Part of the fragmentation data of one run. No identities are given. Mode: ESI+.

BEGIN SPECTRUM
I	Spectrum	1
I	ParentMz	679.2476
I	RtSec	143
peak,mass/charge,INTENSITY
1,105.0333,14
2,211.2165,18
3,247.0702,19
4,299.9286,24
5,337.1052,357
6,338.0379,16
7,338.1100,89
8,339.1113,21
9,364.2976,30
10,365.0570,19
11,365.1354,999
12,365.8362,18
13,366.1391,202
14,367.1107,19
15,367.1383,54
16,381.4053,25
17,436.0511,23
18,490.2693,19
19,492.8058,14
20,530.8766,21
21,550.7488,14
22,616.9260,15
23,622.3161,18
24,626.3343,14
25,635.1248,14
26,643.4957,14
27,652.5697,31
28,664.5220,14
END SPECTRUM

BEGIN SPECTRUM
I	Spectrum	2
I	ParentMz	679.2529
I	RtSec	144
peak,mass/charge,INTENSITY
1,116.0671,17
2,163.0743,20
3,215.0201,47
4,292.8875,16
5,337.1033,546
6,337.1721,26
7,338.1122,123
8,339.1104,21
9,361.0976,23
10,365.0587,17
11,365.1381,999
12,366.1368,195
13,367.1404,24
14,416.0768,19
15,458.9419,22
16,464.9970,16
17,465.0416,19
18,502.2943,25
19,520.5223,18
20,527.1066,25
21,529.8406,19
22,536.3776,19
23,542.4330,21
24,552.1809,17
25,553.2020,20
26,576.0190,21
27,610.9863,24
28,617.6826,21
END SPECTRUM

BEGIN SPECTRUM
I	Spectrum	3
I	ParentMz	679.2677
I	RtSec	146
peak,mass/charge,INTENSITY
1,148.0339,34
2,160.9925,32
3,216.0229,32
4,236.9372,28
5,284.1946,43
6,337.0031,27
7,337.1034,404
8,338.1071,100
9,339.1012,48
10,365.0529,26
11,365.1374,999
12,366.1381,188
13,367.1562,56
14,434.3836,35
15,439.4346,34
16,449.1302,29
17,460.9960,34
18,511.3621,26
19,516.6882,32
20,518.0582,29
21,536.7838,28
22,562.9075,28
23,567.1381,28
24,568.9406,29
25,574.5641,31
26,574.9457,26
27,600.4086,26
28,639.3519,29
END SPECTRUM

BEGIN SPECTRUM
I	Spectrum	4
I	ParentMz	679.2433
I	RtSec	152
peak,mass/charge,INTENSITY
1,105.0333,50
2,155.0664,31
3,163.0841,31
4,219.0924,20
5,269.0897,22
6,284.9988,30
7,311.8360,47
8,336.0785,32
9,337.1037,530
10,338.1212,111
11,351.8727,29
12,365.1350,999
13,365.9505,22
14,366.1400,231
15,367.1114,25
16,368.7626,32
17,391.0473,24
18,393.3022,20
19,433.9185,29
20,449.9169,21
21,454.9378,25
22,456.9212,27
23,458.7452,24
24,518.8518,24
25,544.9283,26
26,545.2512,22
27,614.6238,45
28,620.1266,24
END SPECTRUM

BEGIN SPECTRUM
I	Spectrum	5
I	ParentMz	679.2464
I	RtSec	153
peak,mass/charge,INTENSITY
1,163.0740,26
2,190.0066,15
3,215.0630,20
4,245.0977,14
5,281.8737,33
6,292.3621,15
7,322.8940,14
8,328.3763,15
9,336.9883,16
10,337.1053,343
11,338.1111,118
12,340.0927,15
13,365.0565,31
14,365.1358,999
15,366.0738,16
16,366.1417,94
17,367.1477,22
18,395.7776,15
19,420.0585,17
20,439.0432,16
21,480.2954,16
22,496.0740,15
23,499.4753,18
24,532.4247,19
25,550.3531,24
26,554.0060,15
27,587.1872,15
28,638.9387,16
END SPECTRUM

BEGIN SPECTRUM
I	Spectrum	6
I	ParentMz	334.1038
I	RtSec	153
peak,mass/charge,INTENSITY
1,105.0335,97
2,149.0588,999
3,150.0618,169
4,160.9905,32
5,161.9978,37
6,179.0030,34
7,184.8569,24
8,195.1245,23
9,197.0152,67
10,201.0223,42
11,215.0194,49
12,224.8969,30
13,232.2580,34
14,246.8701,39
15,249.9293,52
16,250.3156,69
17,258.8860,69
18,263.1133,24
19,267.0530,27
20,270.9289,33
21,287.0219,33
22,288.3416,24
23,295.0484,33
24,302.9057,37
25,311.0990,34
26,312.7774,36
27,312.9413,24
28,313.1180,37
END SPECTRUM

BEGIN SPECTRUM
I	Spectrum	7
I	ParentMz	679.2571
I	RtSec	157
peak,mass/charge,INTENSITY
1,123.0769,28
2,152.0582,22
3,215.0209,29
4,246.8936,22
5,265.1373,23
6,306.9355,23
7,319.1169,44
8,337.1042,719
9,338.1047,187
10,340.8327,28
11,364.9824,23
12,365.0849,46
13,365.1327,999
14,366.1412,226
15,375.0438,28
16,375.1694,45
17,394.9407,30
18,407.8582,24
19,413.8680,27
20,442.9227,32
21,468.9713,27
22,510.0648,30
23,538.7537,27
24,543.6478,23
25,602.9241,23
26,626.8646,29
27,634.5084,23
28,659.5617,32
END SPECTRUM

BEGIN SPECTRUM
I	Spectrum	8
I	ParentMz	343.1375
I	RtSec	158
peak,mass/charge,INTENSITY
1,99.0790,28
2,105.0326,250
3,121.0190,36
4,154.9821,43
5,163.0442,24
6,163.0767,999
7,164.0788,107
8,176.9406,24
9,181.0012,42
10,184.0872,35
11,215.0216,42
12,243.9149,37
13,265.0082,32
14,295.0486,30
15,303.0201,22
16,308.1990,39
17,313.0580,36
18,341.2588,30
END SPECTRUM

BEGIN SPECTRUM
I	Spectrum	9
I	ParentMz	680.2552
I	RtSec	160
peak,mass/charge,INTENSITY
1,160.9927,25
2,182.9405,20
3,197.0123,19
4,216.9263,27
5,267.0359,28
6,267.0966,21
7,337.0620,31
8,337.1040,669
9,338.1041,54
10,342.9523,27
11,364.8366,30
12,365.1375,999
13,366.1410,293
14,367.1481,52
15,375.0689,23
16,405.0202,22
17,434.0160,17
18,436.9522,18
19,437.4925,18
20,472.9268,18
21,522.0266,17
22,545.4556,28
23,556.3742,29
24,586.4607,22
25,603.1265,22
26,624.8243,18
27,649.5257,26
28,667.5010,19
END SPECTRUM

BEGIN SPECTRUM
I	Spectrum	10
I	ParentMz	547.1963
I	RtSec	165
peak,mass/charge,INTENSITY
1,124.9769,65
2,224.9777,44
3,233.0683,124
4,316.8912,46
5,319.3772,67
6,337.1051,999
7,338.1071,428
8,338.2128,73
9,339.0214,63
10,340.9767,61
11,390.1690,44
12,392.9261,52
13,417.0869,61
14,421.7503,59
15,450.0289,55
16,457.9836,46
17,466.3924,44
18,467.7734,80
19,481.9748,57
20,482.9133,46
21,488.8449,57
22,499.0950,50
23,512.0218,69
24,519.9581,44
25,523.1954,80
26,526.5032,52
27,526.9877,71
28,544.0269,103
END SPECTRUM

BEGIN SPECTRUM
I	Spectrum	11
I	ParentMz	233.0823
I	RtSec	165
peak,mass/charge,INTENSITY
1,105.0324,999
2,106.0278,185
3,123.0788,185
4,131.0009,204
5,137.0073,222
6,173.0816,333
7,191.9496,194
8,197.0150,268
9,199.8917,352
10,201.0036,213
11,205.0050,250
12,209.0638,444
13,209.9593,157
14,212.0035,176
15,212.9111,167
16,215.0130,222
17,218.0608,472
END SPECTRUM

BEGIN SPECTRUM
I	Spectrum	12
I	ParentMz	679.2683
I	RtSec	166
peak,mass/charge,INTENSITY
1,102.0551,39
2,120.0810,24
3,149.0688,33
4,279.7361,33
5,337.1037,369
6,338.0699,30
7,338.1104,103
8,340.1231,24
9,349.8031,28
10,349.8543,38
11,362.9943,30
12,365.1340,999
13,366.1407,147
14,367.1336,52
15,442.5280,40
16,454.8805,29
17,477.3668,45
18,490.0747,25
19,490.5399,29
20,506.8845,31
21,552.8634,25
22,555.3361,42
23,560.5486,30
24,584.6694,35
25,604.5408,27
26,617.0917,27
27,628.4816,43
28,671.7493,41
END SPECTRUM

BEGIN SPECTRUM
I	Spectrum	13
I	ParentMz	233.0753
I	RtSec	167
peak,mass/charge,INTENSITY
1,102.9618,25
2,105.0344,128
3,106.0383,29
4,123.0570,31
5,154.9423,47
6,160.9881,88
7,179.0043,32
8,187.9955,32
9,188.9221,35
10,194.9473,29
11,197.0069,65
12,198.9971,32
13,204.9929,37
14,207.0388,50
15,209.0720,38
16,210.0629,44
17,211.9398,40
18,212.0325,37
19,214.9969,59
20,215.0224,135
21,218.0603,31
22,218.0747,51
23,221.0725,26
24,223.1359,45
25,226.0611,28
26,229.0777,65
27,233.0791,999
END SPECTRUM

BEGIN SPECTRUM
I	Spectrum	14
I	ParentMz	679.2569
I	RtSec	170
peak,mass/charge,INTENSITY
1,91.0538,36
2,124.8511,39
3,179.0025,71
4,235.0047,33
5,240.1528,41
6,255.0272,42
7,305.9393,33
8,326.4011,33
9,337.1059,711
10,338.1094,185
11,349.9872,39
12,356.1114,30
13,365.0774,85
14,365.1354,999
15,366.0873,41
16,366.1351,318
17,366.9216,36
18,367.1627,67
19,391.0853,39
20,392.4199,31
21,424.1510,32
22,429.9455,33
23,471.4485,28
24,493.6741,34
25,494.8970,36
26,568.2429,38
27,579.7075,46
28,582.4707,48
END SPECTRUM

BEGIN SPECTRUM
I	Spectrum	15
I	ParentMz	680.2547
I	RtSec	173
peak,mass/charge,INTENSITY
1,105.0343,51
2,132.9885,21
3,215.0224,21
4,216.9184,17
5,313.9928,27
6,323.0547,25
7,336.9602,24
8,337.0665,27
9,337.1065,374
10,338.1066,57
11,339.1168,24
12,357.8060,25
13,364.1615,22
14,364.2598,25
15,365.1375,999
16,366.1434,236
17,367.1409,25
18,384.8254,18
19,403.9760,17
20,434.0754,21
21,444.5186,24
22,471.4878,31
23,507.5045,36
24,541.5013,20
25,548.8033,21
26,591.0012,22
27,620.6343,21
28,629.3849,18
END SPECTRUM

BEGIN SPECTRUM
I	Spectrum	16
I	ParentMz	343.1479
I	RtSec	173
peak,mass/charge,INTENSITY
1,105.0339,190
2,118.9257,20
3,136.0447,22
4,158.9287,25
5,163.0750,999
6,164.0791,156
7,200.0113,21
8,205.1021,45
9,223.0400,19
10,263.0781,25
11,267.0580,22
12,283.0041,22
13,285.1428,17
14,295.8679,24
15,301.0776,29
16,325.0363,17
17,331.8920,25
18,333.2175,21
19,341.1807,19
20,341.2531,22
END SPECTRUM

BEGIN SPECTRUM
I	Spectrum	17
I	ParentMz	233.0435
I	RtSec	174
peak,mass/charge,INTENSITY
1,105.0367,314
2,172.9503,279
3,188.0328,244
4,189.0512,453
5,197.0175,999
6,209.0351,197
7,210.9468,290
8,215.0186,186
END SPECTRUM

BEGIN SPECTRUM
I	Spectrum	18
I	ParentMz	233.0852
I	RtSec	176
peak,mass/charge,INTENSITY
1,104.0487,235
2,105.0333,671
3,146.0588,269
4,160.9958,185
5,179.0006,285
6,196.9996,176
7,207.0524,160
8,208.0271,344
9,209.0632,999
10,215.0225,336
11,216.0297,176
END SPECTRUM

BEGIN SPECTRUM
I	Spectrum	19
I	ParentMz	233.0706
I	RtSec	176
peak,mass/charge,INTENSITY
1,101.0599,318
2,105.0090,333
3,105.0333,757
4,109.0628,424
5,110.0358,484
6,149.0540,242
7,153.0064,363
8,168.9919,303
9,172.9503,348
10,191.1146,348
11,195.0143,545
12,197.0103,484
13,209.0629,757
14,214.0906,515
15,214.9967,288
16,215.0615,318
17,217.0769,318
18,218.0715,999
19,219.0198,303
20,229.1134,333
END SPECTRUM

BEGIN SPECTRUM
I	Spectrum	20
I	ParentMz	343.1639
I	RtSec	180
peak,mass/charge,INTENSITY
1,105.0325,374
2,106.0364,24
3,142.9527,48
4,149.0622,41
5,163.0451,28
6,163.0757,999
7,164.0769,128
8,164.8011,24
9,197.0149,27
10,215.0306,22
11,220.9946,25
12,221.0777,25
13,233.0379,24
14,236.8820,23
15,238.9963,38
16,257.0208,30
17,269.0174,24
18,282.0148,21
19,282.9685,21
20,286.1253,27
21,291.1953,23
22,300.8878,22
23,323.9136,23
24,328.9812,29
25,331.2107,27
26,333.1524,24
27,341.2802,40
28,343.1682,35
END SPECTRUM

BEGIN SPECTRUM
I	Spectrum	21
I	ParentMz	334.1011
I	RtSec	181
peak,mass/charge,INTENSITY
1,77.0370,24
2,105.0337,101
3,106.0391,30
4,149.0150,27
5,149.0599,999
6,150.0632,227
7,151.0939,25
8,158.0150,27
9,178.9955,19
10,183.0512,26
11,197.0098,29
12,212.9799,19
13,233.0856,49
14,239.0961,38
15,267.0432,23
16,275.0250,30
17,303.0429,19
18,309.9345,23
19,311.0187,35
20,313.9467,26
21,317.3013,38
22,320.1249,27
23,325.4053,32
24,334.1033,98
END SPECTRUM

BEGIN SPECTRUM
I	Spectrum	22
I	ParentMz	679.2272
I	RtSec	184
peak,mass/charge,INTENSITY
1,149.0582,28
2,202.1298,23
3,205.0180,31
4,270.9858,36
5,303.0392,25
6,306.0046,29
7,328.9183,26
8,337.0691,42
9,337.1047,643
10,338.1138,78
11,340.1153,28
12,344.1534,26
13,344.9775,28
14,365.1371,999
15,366.1020,35
16,366.1376,264
17,371.8243,36
18,381.0870,27
19,404.4284,31
20,424.9350,24
21,432.8864,36
22,442.9759,26
23,473.9144,28
24,476.7936,23
25,509.9363,33
26,541.1903,30
27,630.1505,35
28,637.9377,32
END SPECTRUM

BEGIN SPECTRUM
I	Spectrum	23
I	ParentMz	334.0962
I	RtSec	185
peak,mass/charge,INTENSITY
1,83.0830,22
2,105.0345,74
3,134.8799,65
4,149.0598,999
5,150.0637,300
6,151.0655,56
7,151.1550,32
8,160.9924,33
9,161.8248,36
10,164.0299,36
11,183.2086,36
12,187.8808,41
13,210.9013,29
14,239.0220,44
15,250.0513,26
16,250.8799,44
17,252.9146,30
18,283.0893,30
19,285.0655,49
20,286.9394,24
21,293.0395,30
22,313.1045,30
23,313.2007,22
24,314.1151,42
25,321.6836,65
26,328.9112,22
27,331.2178,25
28,334.0960,177
END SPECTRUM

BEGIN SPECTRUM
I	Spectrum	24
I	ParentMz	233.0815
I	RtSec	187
peak,mass/charge,INTENSITY
1,105.0327,951
2,116.0027,385
3,164.0785,241
4,191.9636,361
5,193.0166,253
6,194.9381,193
7,197.0139,999
8,205.0349,277
9,208.9930,385
10,209.0341,301
11,209.0658,505
12,211.9485,481
13,215.0239,830
14,229.0345,193
END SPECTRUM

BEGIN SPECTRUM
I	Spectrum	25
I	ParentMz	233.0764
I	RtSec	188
peak,mass/charge,INTENSITY
1,105.0335,372
2,106.0324,126
3,160.9954,63
4,167.9130,68
5,197.0105,121
6,197.1192,44
7,198.0144,90
8,206.0206,87
9,210.0709,63
10,215.0180,90
11,218.0677,53
12,233.0773,999
END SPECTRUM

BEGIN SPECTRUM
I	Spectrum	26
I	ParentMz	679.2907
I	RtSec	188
peak,mass/charge,INTENSITY
1,223.0656,29
2,224.9371,37
3,229.0542,24
4,300.8932,30
5,303.8927,29
6,311.9287,31
7,316.9869,26
8,335.2441,32
9,335.9743,39
10,337.1027,555
11,337.1697,32
12,338.1069,98
13,339.0812,24
14,365.1364,999
15,366.1390,412
16,367.1370,88
17,379.3723,28
18,393.3675,24
19,473.9485,30
20,479.1245,37
21,489.9886,26
22,519.0811,29
23,519.7968,26
24,521.0089,31
25,564.7826,30
26,606.9628,31
27,608.0416,28
28,631.1041,35
END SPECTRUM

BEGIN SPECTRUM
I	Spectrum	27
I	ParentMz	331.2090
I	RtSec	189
peak,mass/charge,INTENSITY
1,89.0554,17
2,105.0349,52
3,144.9590,18
4,149.0208,20
5,149.0598,999
6,150.0192,14
7,150.0666,116
8,154.0013,15
9,179.0259,22
10,197.0751,16
11,207.0066,29
12,215.0612,17
13,227.1967,12
14,260.9312,25
15,265.2506,21
16,268.8892,14
17,273.1710,19
18,283.0893,21
19,285.0588,22
20,298.9977,22
21,300.1158,17
22,313.1366,13
23,314.8996,25
24,315.1168,14
25,329.0389,13
26,329.1480,18
27,329.1902,40
28,331.2102,517
END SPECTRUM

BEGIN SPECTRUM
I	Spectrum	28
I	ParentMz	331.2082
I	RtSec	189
peak,mass/charge,INTENSITY
1,105.0353,13
2,149.0600,999
3,150.0635,115
4,165.0522,25
5,183.1017,15
6,190.1325,14
7,192.8938,13
8,197.0172,41
9,204.0540,14
10,210.8944,18
11,224.9169,16
12,232.9048,15
13,243.1612,16
14,245.8999,24
15,259.8406,20
16,266.9521,12
17,267.0225,18
18,269.2497,17
19,281.0446,20
20,282.0848,17
21,290.8901,17
22,312.2129,13
23,315.9029,12
24,322.0727,15
25,329.1899,73
26,331.2094,869
END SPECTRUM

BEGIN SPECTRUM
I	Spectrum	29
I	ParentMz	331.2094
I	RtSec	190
peak,mass/charge,INTENSITY
1,106.8994,19
2,149.0350,51
3,149.0595,999
4,149.0909,14
5,150.0229,14
6,150.0594,30
7,174.9917,13
8,176.0950,20
9,198.1084,14
10,199.0477,11
11,210.9211,14
12,213.9805,12
13,216.9868,16
14,221.1288,13
15,232.8948,15
16,244.9069,13
17,244.9575,11
18,246.9851,16
19,263.9642,16
20,265.0164,22
21,268.8938,20
22,289.1248,36
23,290.9060,13
24,292.7990,12
25,293.9691,16
26,314.0680,14
27,329.1900,54
28,331.2088,790
END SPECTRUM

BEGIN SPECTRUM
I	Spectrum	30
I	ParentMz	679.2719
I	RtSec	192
peak,mass/charge,INTENSITY
1,238.8620,32
2,266.9351,22
3,276.9872,22
4,277.9234,23
5,314.9277,22
6,327.1409,25
7,337.1024,461
8,338.1049,203
9,339.1124,24
10,365.0717,45
11,365.1343,999
12,365.1922,22
13,366.1423,122
14,366.1785,25
15,368.0030,25
16,384.0159,33
17,399.9700,25
18,468.9499,24
19,470.8454,25
20,505.3587,26
21,507.7993,26
22,512.9664,31
23,529.8564,39
24,536.4036,27
25,581.0203,30
26,596.4434,32
27,611.5610,27
28,655.2249,23
END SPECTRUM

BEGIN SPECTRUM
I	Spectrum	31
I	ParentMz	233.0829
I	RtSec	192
peak,mass/charge,INTENSITY
1,105.0308,180
2,120.0414,213
3,159.1214,186
4,179.0052,346
5,191.1223,120
6,196.9838,160
7,205.0410,140
8,209.0662,999
9,215.0202,480
10,218.0827,260
11,221.0927,206
12,227.9678,293
END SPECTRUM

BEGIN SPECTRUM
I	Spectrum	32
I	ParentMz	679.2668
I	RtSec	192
peak,mass/charge,INTENSITY
1,137.9825,39
2,151.0908,32
3,181.2348,27
4,285.0567,28
5,318.8433,35
6,337.1028,488
7,337.1410,57
8,337.9004,36
9,338.1025,117
10,338.1343,25
11,365.1370,999
12,365.8116,25
13,366.0155,27
14,366.1469,158
15,366.9388,40
16,409.4088,27
17,410.8922,34
18,419.0728,26
19,422.9946,31
20,465.9809,37
21,518.8979,30
22,527.5936,34
23,532.8840,36
24,584.7286,31
25,591.9263,32
26,598.9915,31
27,600.9048,31
28,630.6336,34
END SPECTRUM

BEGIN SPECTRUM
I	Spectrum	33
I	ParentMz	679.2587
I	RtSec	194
peak,mass/charge,INTENSITY
1,121.8775,32
2,163.0687,28
3,164.9182,29
4,226.8633,28
5,243.0954,32
6,248.9122,42
7,264.9156,31
8,276.8326,33
9,294.9291,53
10,337.1044,444
11,338.1111,96
12,347.7914,28
13,363.8658,37
14,365.0737,41
15,365.1345,999
16,366.1369,223
17,381.1234,27
18,398.1733,28
19,433.4849,36
20,487.0499,33
21,524.4535,31
22,564.5444,44
23,572.8096,29
24,585.1681,32
25,610.8651,37
26,622.7849,33
27,622.9725,29
28,633.9750,29
END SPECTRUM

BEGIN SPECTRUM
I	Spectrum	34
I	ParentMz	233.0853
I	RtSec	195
peak,mass/charge,INTENSITY
1,105.0339,999
2,106.0358,208
3,133.0260,182
4,156.9846,148
5,163.0798,261
6,170.9117,165
7,174.9814,191
8,179.0056,182
9,186.9363,208
10,197.0146,165
11,208.9516,452
12,209.0685,790
13,211.9500,156
14,212.9441,278
15,215.0250,191
16,216.0288,182
17,216.0467,235
18,227.9495,200
19,230.9823,269
END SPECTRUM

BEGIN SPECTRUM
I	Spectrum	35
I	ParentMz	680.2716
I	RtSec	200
peak,mass/charge,INTENSITY
1,334.0808,18
2,337.1047,492
3,337.1530,24
4,338.0272,18
5,338.1087,219
6,345.8580,15
7,356.9787,19
8,365.1359,999
9,366.0864,17
10,366.1390,133
11,367.0695,17
12,367.1379,70
13,368.9898,16
14,388.0880,27
15,396.9965,19
16,435.1678,17
17,440.7547,16
18,456.0993,19
19,482.5332,17
20,486.7694,16
21,490.8080,17
22,496.9496,21
23,505.9124,16
24,526.9807,17
25,614.9972,22
26,631.5654,19
27,633.9813,19
28,636.7557,19
END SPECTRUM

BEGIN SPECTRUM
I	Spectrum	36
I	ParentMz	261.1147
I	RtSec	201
peak,mass/charge,INTENSITY
1,118.9226,527
2,148.9335,666
3,154.9395,472
4,179.0052,777
5,197.0155,638
6,209.9338,832
7,215.0315,999
8,216.0287,694
9,221.9441,860
10,245.8945,860
11,248.9124,444
END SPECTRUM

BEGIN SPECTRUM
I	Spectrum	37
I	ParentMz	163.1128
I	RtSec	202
peak,mass/charge,INTENSITY
1,95.0471,189
2,105.0337,999
3,120.9948,189
4,121.9563,136
5,140.0146,250
6,143.9967,159
7,159.0018,212
END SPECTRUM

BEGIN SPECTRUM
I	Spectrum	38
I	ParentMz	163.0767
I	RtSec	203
peak,mass/charge,INTENSITY
1,77.0367,59
2,89.0081,82
3,105.0332,639
4,107.0501,43
5,116.9730,37
6,117.9755,43
7,135.0383,52
8,146.9983,52
9,151.0694,56
10,163.0755,999
END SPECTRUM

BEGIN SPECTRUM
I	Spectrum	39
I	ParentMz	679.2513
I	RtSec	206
peak,mass/charge,INTENSITY
1,124.1235,45
2,160.9913,26
3,165.0838,29
4,179.0067,28
5,262.2344,35
6,337.0521,47
7,337.1058,533
8,338.1070,79
9,348.8945,30
10,353.1389,33
11,359.9685,31
12,365.1370,999
13,366.1360,207
14,367.1407,115
15,374.8142,28
16,416.0257,27
17,424.7799,29
18,426.0149,40
19,442.0337,32
20,464.8499,32
21,473.2353,37
22,501.3165,35
23,515.8546,29
24,550.8892,37
25,551.0043,28
26,574.9619,37
27,638.3332,32
28,663.6790,31
END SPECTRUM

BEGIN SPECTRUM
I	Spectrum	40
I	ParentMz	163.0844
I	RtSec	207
peak,mass/charge,INTENSITY
1,84.0885,248
2,105.0335,999
3,116.9663,128
4,130.9945,149
5,131.0620,142
6,135.0023,262
7,137.1063,283
8,139.9818,354
9,149.0617,198
END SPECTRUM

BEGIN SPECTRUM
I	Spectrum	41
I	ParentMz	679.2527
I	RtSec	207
peak,mass/charge,INTENSITY
1,143.0557,25
2,165.0216,23
3,179.0017,44
4,231.9554,24
5,251.0851,23
6,303.8705,32
7,308.9521,31
8,335.1743,22
9,337.1062,456
10,338.0485,24
11,338.1058,136
12,361.7198,24
13,365.0423,32
14,365.0744,48
15,365.1377,999
16,365.2484,25
17,366.1391,308
18,367.1438,23
19,385.1411,23
20,404.8174,39
21,450.0108,30
22,454.9017,27
23,455.0445,28
24,510.7671,26
25,574.5111,46
26,579.9949,38
27,582.9934,24
28,624.4487,33
END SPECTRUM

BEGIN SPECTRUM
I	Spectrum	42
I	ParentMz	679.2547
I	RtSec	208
peak,mass/charge,INTENSITY
1,105.0419,26
2,192.8967,21
3,247.0897,23
4,284.9009,40
5,293.0064,30
6,337.1041,564
7,338.1294,86
8,339.1120,24
9,344.4131,20
10,365.1357,999
11,366.1363,188
12,368.7014,25
13,392.9604,21
14,424.7768,20
15,427.9668,23
16,446.8268,36
17,461.3561,20
18,471.1671,22
19,478.7533,21
20,487.1138,31
21,489.0213,28
22,497.2658,30
23,532.2958,23
24,559.0526,22
25,563.4246,28
26,570.4836,23
27,580.4842,21
28,656.0606,31
END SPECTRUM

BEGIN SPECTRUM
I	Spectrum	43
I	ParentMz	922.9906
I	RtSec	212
peak,mass/charge,INTENSITY
1,185.9514,69
2,229.9182,169
3,236.9606,82
4,245.9396,89
5,247.9353,306
6,250.9114,73
7,256.9695,97
8,266.9286,80
9,299.9257,141
10,319.9316,79
11,320.9218,63
12,321.9298,279
13,339.9382,143
14,341.9361,158
15,431.9448,159
16,433.9434,88
17,451.9496,83
18,453.9423,164
19,454.9291,67
20,543.9529,69
21,563.9700,69
22,565.9620,318
23,566.9656,84
24,675.9941,62
25,677.9781,730
26,678.9749,139
27,789.9875,999
28,790.9827,133
END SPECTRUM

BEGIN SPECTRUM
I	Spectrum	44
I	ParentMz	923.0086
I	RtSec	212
peak,mass/charge,INTENSITY
1,229.9215,87
2,245.9374,37
3,246.9207,32
4,247.9302,143
5,250.9117,52
6,319.9329,71
7,321.9296,161
8,341.9348,68
9,360.9337,34
10,431.9438,29
11,433.9459,40
12,451.9496,30
13,453.9530,114
14,454.9284,53
15,543.9579,96
16,545.9570,61
17,563.9674,56
18,565.9622,145
19,655.9644,46
20,657.9617,56
21,675.9811,67
22,677.9774,392
23,678.9854,43
24,769.9819,32
25,789.9881,570
26,790.9955,106
27,791.9990,30
28,923.0167,999
END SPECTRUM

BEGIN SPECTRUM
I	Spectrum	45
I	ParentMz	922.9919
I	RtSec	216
peak,mass/charge,INTENSITY
1,175.9882,88
2,228.9084,72
3,229.9198,95
4,236.9564,64
5,238.9548,76
6,245.9369,71
7,247.9334,412
8,248.9138,114
9,250.9163,130
10,317.9361,86
11,319.9310,163
12,321.9321,351
13,339.9451,156
14,341.9369,108
15,411.9413,72
16,433.9393,140
17,453.9473,153
18,543.9778,95
19,545.9630,102
20,563.9670,157
21,565.9652,355
22,566.9599,219
23,655.9786,68
24,657.9730,103
25,677.9772,660
26,678.9814,118
27,789.9900,999
28,790.9869,214
END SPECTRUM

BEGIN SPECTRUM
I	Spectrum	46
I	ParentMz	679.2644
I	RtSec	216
peak,mass/charge,INTENSITY
1,179.0033,27
2,215.0194,26
3,243.0533,25
4,285.0703,27
5,287.0314,32
6,288.8984,43
7,325.8685,37
8,337.1068,603
9,338.1163,113
10,365.0723,35
11,365.1376,999
12,366.0730,32
13,366.1380,225
14,406.9954,28
15,420.0276,28
16,455.8991,30
17,490.9010,34
18,495.1645,27
19,498.3104,27
20,499.4910,26
21,515.4092,27
22,529.9312,31
23,535.4805,29
24,537.4943,28
25,551.3671,29
26,576.1409,31
27,576.6523,26
28,587.6249,27
END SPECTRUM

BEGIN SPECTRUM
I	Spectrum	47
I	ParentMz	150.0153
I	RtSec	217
peak,mass/charge,INTENSITY
1,74.9733,96
2,86.9925,102
3,105.0320,999
4,106.0373,155
5,131.9995,230
6,132.0997,112
7,142.0616,107
8,146.0321,240
9,146.0631,144
END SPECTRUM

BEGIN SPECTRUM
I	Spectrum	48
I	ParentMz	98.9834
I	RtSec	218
peak,mass/charge,INTENSITY
1,77.0379,84
2,96.0103,81
3,98.9856,999
END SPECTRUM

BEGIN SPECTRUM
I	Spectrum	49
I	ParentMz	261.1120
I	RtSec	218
peak,mass/charge,INTENSITY
1,167.0245,68
2,190.9507,53
3,192.0967,53
4,205.0396,53
5,216.0382,68
6,233.0311,109
7,235.0828,47
8,238.9399,76
9,239.9386,56
10,243.0247,47
11,249.0430,123
12,261.1086,999
END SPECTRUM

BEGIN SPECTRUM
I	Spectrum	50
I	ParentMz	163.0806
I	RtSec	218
peak,mass/charge,INTENSITY
1,95.0100,163
2,98.0144,115
3,100.9504,134
4,105.0336,999
5,106.0356,250
6,107.0202,178
7,128.0530,163
8,143.9821,86
9,143.9973,77
10,145.1028,106
11,148.0591,139
12,149.0652,307
13,153.0233,106
END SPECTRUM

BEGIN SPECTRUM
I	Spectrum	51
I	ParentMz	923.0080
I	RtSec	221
peak,mass/charge,INTENSITY
1,175.9860,37
2,229.9227,48
3,245.9385,75
4,246.9228,59
5,247.9326,161
6,248.9150,50
7,250.9126,70
8,254.9684,34
9,259.9378,33
10,266.9279,36
11,299.9286,39
12,319.9308,53
13,321.9266,86
14,382.9474,35
15,433.9373,69
16,453.9503,105
17,523.9582,30
18,563.9697,49
19,565.9642,183
20,566.9636,34
21,657.9713,85
22,675.9767,43
23,677.9760,466
24,678.9718,84
25,769.9948,40
26,789.9935,602
27,790.9898,120
28,923.0142,999
END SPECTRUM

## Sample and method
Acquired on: maXis
Run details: run type: blank
Project: Danone fermentation study
